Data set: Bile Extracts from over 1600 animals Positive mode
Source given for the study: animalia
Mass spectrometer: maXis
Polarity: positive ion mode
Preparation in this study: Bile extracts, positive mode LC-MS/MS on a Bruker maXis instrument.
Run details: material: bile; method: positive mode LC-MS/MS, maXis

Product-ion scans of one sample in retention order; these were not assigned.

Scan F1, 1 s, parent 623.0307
331.9532   14
393.9697   22
413.9771   15
415.9745   15
455.9885   19
475.9941   24
477.9901   39
540.0062   100
558.0162   35
623.0323   87

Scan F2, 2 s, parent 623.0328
331.9521   12
393.9708   25
413.9754   15
415.9727   16
455.9861   19
475.9932   28
477.9899   39
540.0046   100
558.0180   39
623.0319   93

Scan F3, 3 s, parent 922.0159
301.1326   3
494.8929   2
644.9406   2
677.9819   2
790.0021   2
922.0125   100

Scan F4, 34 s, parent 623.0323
393.9717   23
413.9787   15
415.9723   14
455.9883   23
475.9908   23
477.9884   40
540.0062   100
541.0093   11
558.0161   38
623.0300   88

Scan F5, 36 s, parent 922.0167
151.0630   2
265.0724   2
283.0067   2
622.0001   2
693.9935   2
789.9961   4
922.0129   100

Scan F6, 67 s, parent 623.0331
393.9697   22
413.9764   15
415.9714   13
455.9877   23
475.9931   25
477.9911   39
540.0064   100
541.0079   15
558.0150   31
623.0331   85

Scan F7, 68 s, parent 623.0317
393.9712   24
413.9767   17
415.9739   14
455.9854   21
475.9916   26
477.9902   36
540.0065   100
541.0090   13
558.0173   34
623.0318   86

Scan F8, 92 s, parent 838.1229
144.0802   38
145.0835   4
171.1077   4
217.0967   33
218.1018   7
621.9122   7
622.0269   100
623.0278   18
644.0005   5
647.9906   4

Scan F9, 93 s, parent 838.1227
144.0816   49
145.0798   5
217.0998   31
218.0989   4
560.8394   5
602.0148   4
622.0280   100
623.0349   31
624.0250   6
644.0399   7

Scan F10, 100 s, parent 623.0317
331.9518   12
393.9702   25
413.9744   17
415.9691   14
455.9864   23
475.9934   27
477.9897   44
540.0048   100
558.0196   33
623.0310   90

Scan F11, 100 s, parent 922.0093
301.1420   2
484.1056   1
590.8801   2
677.9346   2
677.9985   2
789.9417   2
790.0052   3
808.0189   2
922.0154   100

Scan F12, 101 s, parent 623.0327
393.9668   21
413.9760   17
415.9729   13
455.9836   19
475.9936   22
477.9902   38
540.0056   100
541.0072   14
558.0166   33
623.0311   83

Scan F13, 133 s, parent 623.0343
331.9512   15
393.9704   26
413.9779   14
415.9709   14
455.9871   23
475.9939   24
477.9889   34
540.0070   100
558.0189   35
623.0333   91

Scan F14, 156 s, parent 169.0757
115.0555   36
116.0581   5
129.0451   4
137.1056   4
139.1115   4
169.0790   100

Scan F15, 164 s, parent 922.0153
95.0849   2
301.0718   15
301.1281   2
302.1505   2
565.9783   2
622.0241   2
651.6445   2
684.6447   2
790.9953   2
922.0133   100

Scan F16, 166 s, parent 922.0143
301.0728   16
301.1332   5
302.0792   3
302.1601   2
636.7171   2
677.9694   3
789.9740   4
922.0107   100

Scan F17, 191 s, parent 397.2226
120.0797   22
129.1037   17
173.1289   100
226.1147   15
229.1567   11
233.1613   12
244.1235   25
337.1971   10
373.1940   20
391.1929   17

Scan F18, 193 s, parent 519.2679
155.0815   16
167.0938   18
178.0625   21
195.0867   100
215.1392   21
228.1016   16
256.1289   21
308.1782   20
369.2206   25
387.2245   16

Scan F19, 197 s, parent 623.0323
393.9683   24
413.9782   15
415.9706   15
455.9865   18
475.9929   22
477.9898   41
540.0045   100
541.0079   15
558.0173   30
623.0336   86

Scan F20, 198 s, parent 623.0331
331.9540   11
393.9700   25
413.9727   13
415.9725   17
455.9858   18
475.9906   22
477.9891   42
540.0055   97
558.0125   32
623.0295   100

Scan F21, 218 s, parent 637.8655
136.0773   15
171.1476   14
199.1484   14
199.1811   76
213.1640   18
227.1759   100
228.1799   16
326.2385   29
327.2466   17
425.3103   18

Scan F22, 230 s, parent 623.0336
393.9688   22
413.9752   16
415.9707   14
455.9876   21
475.9923   23
477.9897   34
540.0056   100
541.0104   12
558.0163   30
623.0319   84

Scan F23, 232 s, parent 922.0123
165.0894   2
196.1171   2
301.1085   4
301.1335   5
312.1340   2
664.0168   2
770.8591   2
789.9448   3
789.9816   4
922.0188   100

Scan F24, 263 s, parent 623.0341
331.9518   12
393.9717   24
413.9761   15
415.9745   15
455.9888   21
475.9923   22
477.9888   32
540.0082   100
558.0172   33
623.0317   80

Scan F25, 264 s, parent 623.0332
393.9691   21
413.9786   17
415.9731   14
455.9849   23
475.9936   25
477.9895   40
540.0085   100
541.0099   14
558.0163   33
623.0314   95

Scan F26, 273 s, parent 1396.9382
412.2827   13
430.2931   27
431.2962   8
448.3036   28
449.3070   8
466.3144   100
467.3176   28
931.6266   61
932.6297   36
933.6334   11

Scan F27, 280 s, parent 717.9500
337.2539   27
412.2826   85
413.2841   29
430.2931   43
431.2976   18
466.3201   15
488.2972   16
504.2607   100
505.2682   31
522.2706   14

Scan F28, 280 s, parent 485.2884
209.1321   11
227.1443   12
319.2411   20
320.2448   8
337.2497   51
338.2535   13
412.2825   100
413.2776   34
430.2941   19
470.2896   17

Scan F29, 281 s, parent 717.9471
337.2495   28
338.2548   10
412.2839   92
413.2865   25
430.2960   54
431.3013   12
488.2916   26
504.2636   100
505.2643   16
522.2764   11

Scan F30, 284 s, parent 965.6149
337.2490   25
412.2818   100
413.2818   30
430.2884   64
431.2956   16
448.3001   22
466.3088   20
488.3027   17
489.3059   10
504.2618   42

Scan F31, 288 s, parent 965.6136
337.2488   20
412.2828   100
413.2868   28
430.2932   59
431.2924   14
448.3042   16
464.2826   66
465.2823   19
466.3114   18
482.2928   11

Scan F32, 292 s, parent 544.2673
104.9883   2
184.0746   4
339.2685   3
366.1871   4
469.2925   4
476.0096   3
508.2589   2
510.2829   6
527.2541   2
544.2684   100

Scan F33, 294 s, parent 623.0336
393.9674   17
413.9703   15
415.9723   15
455.9896   21
475.9930   22
477.9899   35
540.0063   98
541.0008   13
558.0181   33
623.0335   100

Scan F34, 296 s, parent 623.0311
393.9737   16
413.9777   17
415.9729   16
455.9864   16
475.9936   23
477.9891   41
540.0049   98
541.0072   11
558.0145   41
623.0333   100

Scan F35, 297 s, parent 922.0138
254.2410   5
401.3116   4
464.2801   5
487.2891   3
510.2940   13
511.2941   4
513.2153   3
517.1351   3
544.2695   6
922.0091   100

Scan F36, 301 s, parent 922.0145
414.2964   8
415.3011   5
432.3116   3
433.3190   1
470.2760   1
472.3008   100
473.3071   33
474.3086   7
506.2899   2
922.0111   16

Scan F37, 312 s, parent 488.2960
109.0916   4
184.0740   7
199.1445   7
413.2557   7
427.3158   16
444.2968   6
470.2913   14
471.3061   18
472.2997   7
488.2955   100

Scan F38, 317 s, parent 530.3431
294.2863   9
365.1602   3
413.2631   4
488.2920   17
489.2950   7
494.1920   5
494.2788   18
495.2648   3
528.3325   7
530.3394   100

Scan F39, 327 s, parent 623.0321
393.9707   23
413.9792   16
415.9726   16
455.9826   18
475.9934   21
477.9884   36
540.0054   100
541.0142   10
558.0170   38
623.0327   89

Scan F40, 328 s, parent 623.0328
331.9546   13
393.9704   26
413.9762   16
415.9721   13
455.9890   20
475.9958   22
477.9893   41
540.0058   95
558.0165   38
623.0333   100

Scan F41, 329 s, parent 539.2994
104.1090   5
146.9765   7
184.0740   50
441.3298   48
442.2358   5
442.3284   18
459.2298   5
459.3424   100
460.3502   24
481.2260   8

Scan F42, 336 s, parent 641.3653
141.0235   9
184.0752   13
199.0250   12
201.1602   5
203.0025   5
217.0295   8
457.2354   6
465.3276   26
466.3204   11
641.3682   100

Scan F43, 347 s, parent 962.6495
104.1066   25
184.0735   20
483.2466   43
484.2475   13
518.3161   3
542.2014   3
542.3200   100
543.3231   22
544.3372   32
545.3417   8

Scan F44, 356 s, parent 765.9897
104.0838   5
104.1082   33
184.0702   22
185.0796   6
459.2465   45
460.2517   10
496.3341   6
518.3181   100
519.3245   27
520.3323   6

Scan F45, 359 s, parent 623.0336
393.9700   21
413.9727   15
415.9680   20
455.9892   23
475.9912   23
477.9883   42
540.0055   100
541.0081   16
558.0194   33
623.0331   87

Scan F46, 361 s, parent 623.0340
393.9742   28
413.9713   15
415.9749   17
455.9878   19
475.9905   26
477.9886   41
540.0040   98
541.0163   12
558.0165   41
623.0339   100

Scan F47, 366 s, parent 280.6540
104.1067   27
131.0065   10
149.0152   31
184.0751   100
185.0803   12
190.9639   32
198.9711   11
210.9760   11
216.9748   25
228.9797   22

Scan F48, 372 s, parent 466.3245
209.1277   11
292.2985   100
293.2551   12
293.2995   31
310.3082   37
311.3090   21
319.2451   13
337.2517   18
412.2888   17
446.3221   9

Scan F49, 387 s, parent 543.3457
104.1076   31
146.9820   11
240.0970   2
341.3017   11
342.2984   1
443.2521   2
487.2780   100
488.2848   11
506.2959   1
506.3634   2

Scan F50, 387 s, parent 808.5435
104.1071   21
146.9820   14
184.0728   100
487.2782   25
546.3518   63
547.3564   19
603.5375   6
625.5178   19
749.5086   22
750.5125   15

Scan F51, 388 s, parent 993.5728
466.2678   25
524.3630   71
525.3646   18
546.3499   22
750.4257   25
774.4542   21
796.4301   100
797.4271   30
934.5437   28
935.5515   18

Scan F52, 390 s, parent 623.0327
331.9506   14
393.9685   29
415.9755   19
455.9843   20
475.9928   25
477.9903   43
540.0061   100
541.0031   17
558.0198   43
623.0290   98

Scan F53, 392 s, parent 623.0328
331.9525   11
393.9621   17
413.9737   12
415.9694   13
455.9819   15
475.9924   21
477.9883   30
540.0082   100
558.0146   34
623.0319   90

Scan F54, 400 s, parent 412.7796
163.0008   6
163.0181   14
319.1864   18
337.1470   9
337.2040   100
338.2107   19
339.2112   11
341.2301   6
355.2129   13
360.2223   6

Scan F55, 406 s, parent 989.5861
466.2654   12
551.3195   25
552.3186   9
764.4342   23
765.4368   10
774.4507   100
775.4547   51
776.4580   12
948.5490   25
949.5537   14

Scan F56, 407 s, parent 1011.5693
466.2710   12
551.3251   20
764.4323   24
765.4343   14
796.4390   97
797.4385   25
808.5922   21
948.5439   24
1008.5466   16
1011.5689   100

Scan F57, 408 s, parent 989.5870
466.2662   17
495.2911   14
551.3213   29
552.3171   12
764.4274   23
774.4515   100
775.4518   47
776.4563   16
948.5533   31
949.5478   14

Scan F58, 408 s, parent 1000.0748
381.2166   16
466.2623   20
551.3203   50
764.4328   39
765.4361   16
774.4560   19
796.4315   100
797.4411   50
948.5573   28
949.5597   20

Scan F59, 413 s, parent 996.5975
381.2436   26
466.2722   16
551.3235   39
764.4201   32
788.4678   100
789.4698   75
790.4828   19
863.5013   18
948.5486   45
949.5586   21

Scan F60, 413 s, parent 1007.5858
466.2653   21
551.3141   50
552.3149   22
764.4298   42
788.4657   20
810.4515   100
811.4489   50
812.4568   24
948.5532   29
949.5572   26
